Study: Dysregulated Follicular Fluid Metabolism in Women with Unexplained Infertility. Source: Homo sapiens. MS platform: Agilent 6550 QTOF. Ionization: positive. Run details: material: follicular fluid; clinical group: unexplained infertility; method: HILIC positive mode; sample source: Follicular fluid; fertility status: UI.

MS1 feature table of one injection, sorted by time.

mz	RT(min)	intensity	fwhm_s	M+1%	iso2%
764.5304	1.89	2.5e3	44	-	-
446.2393	1.89	2.1e3	20	-	-
237.0992	1.89	2.1e3	46	-	-
321.1294	1.89	1.8e3	31	-	-
581.5672	1.89	1.8e3	46	-	-
369.2941	1.89	1.5e3	38	-	-
147.1121	1.94	1.7e3	46	-	-
264.9722	1.94	1.7e3	13	-	-
153.1006	1.94	1.7e3	25	-	-
563.0445	1.94	1.4e3	87	-	-
576.4053	1.94	1.0e3	21	-	-
133.0751	2.02	4.4e3	42	-	-
118.1212	2.02	4.3e3	35	-	-
413.3194	2.02	2.4e3	56	-	-
457.3450	2.02	2.2e3	41	-	-
501.3728	2.02	1.3e3	18	-	-
136.0600	2.08	5.5e3	52	-	-
162.1103	2.08	4.2e3	33	-	-
399.3041	2.08	2.8e3	47	-	-
429.3142	2.08	2.5e3	68	-	-
487.3559	2.08	2.1e3	27	-	-
349.1809	2.08	1.6e3	20	-	-
264.1420	2.08	1.5e3	16	-	-
250.0851	2.12	3.9e3	13	-	-
112.8944	2.12	1.5e3	92	-	-
531.3872	2.12	1.1e3	12	-	-
154.0957	2.16	8.5e3	32	-	-
298.0939	2.16	5.3e3	30	-	-
141.0859	2.16	1.1e3	16	-	-
143.1160	2.23	8.1e3	56	-	-
245.1788	2.24	1.9e3	27	-	-
497.4193	2.24	1.1e3	22	-	-
126.0912	2.28	9.9e3	35	-	-
243.1810	2.28	5.9e3	24	-	-
139.0485	2.30	2.5e3	27	-	-
385.1748	2.30	1.6e3	19	-	-
357.1435	2.34	6.4e3	10	-	-
371.1590	2.34	5.4e3	13	-	-
429.1169	2.34	2.2e3	25	-	-
234.9626	2.34	2.2e3	10	-	-
355.1524	2.34	1.4e3	12	-	-
716.5400	2.34	1.0e3	56	-	-
395.2179	2.39	3.7e3	23	-	-
387.2489	2.39	2.1e3	28	-	-
457.1828	2.39	1.4e3	36	-	-
250.9571	2.43	3.4e3	19	-	-
381.2021	2.43	2.7e3	22	-	-
204.1384	2.43	2.3e3	25	-	-
290.9407	2.43	1.8e3	26	-	-
431.0369	2.43	9.1e2	11	-	-
348.8995	2.45	1.6e3	25	-	-
350.8961	2.45	1.2e3	23	-	-
200.2350	2.45	1.1e3	93	-	-
276.9261	2.45	1.0e3	9	-	-
218.9676	2.48	7.1e3	20	-	-
171.0008	2.48	2.1e3	17	-	-
396.2201	2.48	1.2e3	17	-	-
103.9540	2.48	9.3e2	37	-	-
248.9567	2.53	2.0e3	25	-	-
427.1722	2.53	1.7e3	20	-	-
421.2142	2.53	1.5e3	21	-	-
445.0525	2.53	1.5e3	25	-	-
184.0624	2.58	1.1e3	14	-	-
282.1172	2.62	2.9e3	27	-	-
337.1396	2.62	2.4e3	33	-	-
397.2086	2.62	1.2e3	24	-	-
324.0736	2.62	1.2e3	20	-	-
203.1505	2.62	1.1e3	30	-	-
453.1703	2.62	1.1e3	21	-	-
834.6041	2.62	1.0e3	39	-	-
810.5913	2.62	9.9e2	24	-	-
164.1054	2.62	8.0e2	21	-	-
451.2190	2.62	7.5e2	15	-	-
736.5355	2.63	2.4e3	81	62	-
361.2311	2.63	1.5e3	27	-	-
127.0848	2.63	1.4e3	39	-	-
782.5621	2.63	1.3e3	19	-	-
541.4431	2.63	1.2e3	67	-	-
151.0940	2.63	1.1e3	23	-	-
246.0780	2.63	1.1e3	12	-	-
360.1558	2.63	9.8e2	31	-	-
243.1320	2.63	9.6e2	13	-	-
382.1984	2.63	9.2e2	32	-	-
172.1305	2.67	1.9e3	39	-	-
425.2021	2.67	1.7e3	30	-	-
126.0541	2.67	1.4e3	59	-	-
191.0719	2.67	1.4e3	24	-	-
326.1716	2.67	1.3e3	20	-	-
494.2598	2.67	1.3e3	14	-	-
298.1461	2.67	1.2e3	19	-	-
439.2185	2.67	1.1e3	15	-	-
256.8179	2.67	1.0e3	21	-	-
528.8427	2.67	1.0e3	33	-	-
190.1039	2.67	1.0e3	12	-	-
256.1000	2.67	1.0e3	12	-	-
362.2323	2.67	9.9e2	26	-	-
308.1619	2.67	9.6e2	29	-	-
537.3887	2.67	9.5e2	21	-	-
611.1797	2.67	9.4e2	43	-	-
609.5975	2.67	9.2e2	15	-	-
330.1446	2.67	9.2e2	38	-	-
265.0483	2.67	8.5e2	20	-	-
210.0843	2.67	8.2e2	18	-	-
355.1634	2.73	1.4e3	18	-	-
349.0799	2.73	1.4e3	36	-	-
784.5752	2.73	1.3e3	18	-	-
411.1076	2.73	1.2e3	25	-	-
447.1286	2.73	1.1e3	15	-	-
369.1810	2.73	1.1e3	15	-	-
228.1798	2.73	1.1e3	28	-	-
246.1317	2.73	1.1e3	21	-	-
252.0341	2.73	1.0e3	15	-	-
254.1032	2.73	1.0e3	18	-	-
588.5462	2.73	9.5e2	30	-	-
239.0296	2.73	9.4e2	29	-	-
394.2049	2.73	9.2e2	21	-	-
339.3415	2.73	9.0e2	26	-	-
205.0695	2.73	9.0e2	18	-	-
413.2646	2.73	8.8e2	13	-	-
462.2330	2.73	8.7e2	13	-	-
411.2243	2.73	7.4e2	12	-	-
263.1028	2.78	5.9e3	31	-	-
305.0825	2.78	2.0e3	34	-	-
786.5934	2.78	1.9e3	33	45	-
758.5622	2.78	1.7e3	29	-	-
140.0792	2.78	1.2e3	22	-	-
123.0533	2.78	1.2e3	18	-	-
419.1905	2.78	1.1e3	37	-	-
101.1059	2.78	1.1e3	25	-	-
638.6464	2.78	1.0e3	24	-	-
721.5004	2.78	9.5e2	41	-	-
318.1448	2.78	9.1e2	22	-	-
645.4894	2.78	9.1e2	39	-	-
426.9007	2.78	8.9e2	23	-	-
314.7761	2.78	8.6e2	32	-	-
434.2374	2.78	8.6e2	57	-	-
311.1980	2.78	7.5e2	20	-	-
222.0204	2.78	7.4e2	14	-	-
459.1830	2.78	6.8e2	18	-	-
243.0814	2.82	9.8e3	21	11	-
255.0991	2.82	3.4e3	30	-	-
132.1016	2.82	3.0e3	27	-	-
257.1102	2.82	2.8e3	22	-	-
311.1600	2.82	1.9e3	39	-	-
192.1211	2.82	1.9e3	22	-	-
256.0977	2.82	1.6e3	22	-	-
367.1631	2.82	1.2e3	25	-	-
321.1606	2.82	1.2e3	28	-	-
437.2358	2.82	1.0e3	25	-	-
638.6145	2.82	1.0e3	20	-	-
542.8185	2.82	9.8e2	24	-	-
363.3065	2.82	9.5e2	54	-	-
142.0853	2.84	3.9e3	76	-	-
364.0423	2.84	2.1e3	17	-	-
344.2949	2.84	1.1e3	26	-	-
435.2249	2.84	8.5e2	28	-	-
372.9559	2.84	7.9e2	20	-	-
374.1686	2.84	7.9e2	21	-	-
376.1855	2.84	7.6e2	22	-	-
396.1587	2.88	7.8e3	22	26	-
283.1007	2.88	4.3e3	25	-	-
162.0740	2.88	4.0e3	25	-	-
477.1003	2.88	2.3e3	26	-	-
600.3507	2.88	2.1e3	14	-	-
296.2918	2.88	1.2e3	42	-	-
256.2969	2.88	1.1e3	96	-	-
576.4050	2.88	9.8e2	56	-	-
323.1958	2.88	9.8e2	18	-	-
790.5814	2.88	9.4e2	72	-	-
281.1390	2.88	8.0e2	22	-	-
779.5501	2.88	7.9e2	28	-	-
339.3696	2.88	7.3e2	23	-	-
699.3998	2.94	2.5e3	17	36	-
706.6499	2.94	1.7e3	53	-	-
438.1971	2.94	9.9e2	25	-	-
207.1827	2.94	9.0e2	48	-	-
324.3227	2.94	8.9e2	15	-	-
650.5877	3.01	7.8e3	59	45	11
678.6189	3.01	6.9e3	59	48	-
362.1322	3.01	1.6e3	42	-	-
427.3854	3.01	1.3e3	25	-	-
181.1315	3.01	1.3e3	29	-	-
145.1679	3.01	7.5e2	22	-	-
408.0054	3.02	1.4e3	28	-	-
537.1604	3.02	1.2e3	68	-	-
464.0326	3.02	8.7e2	17	-	-
153.0230	3.02	7.7e2	14	-	-
528.2651	3.04	7.2e3	53	-	-
265.0781	3.04	3.7e3	28	-	-
200.0648	3.04	1.6e3	49	-	-
209.9780	3.04	1.4e3	20	-	-
272.0984	3.04	1.1e3	41	-	-
371.2253	3.04	9.5e2	30	-	-
245.1298	3.04	7.9e2	16	-	-
180.0995	3.04	7.3e2	11	-	-
427.8340	3.08	2.1e3	33	-	-
545.1678	3.08	2.0e3	48	-	-
141.1367	3.08	1.9e3	80	-	-
154.0185	3.08	1.2e3	25	-	-
305.2994	3.08	1.2e3	76	-	-
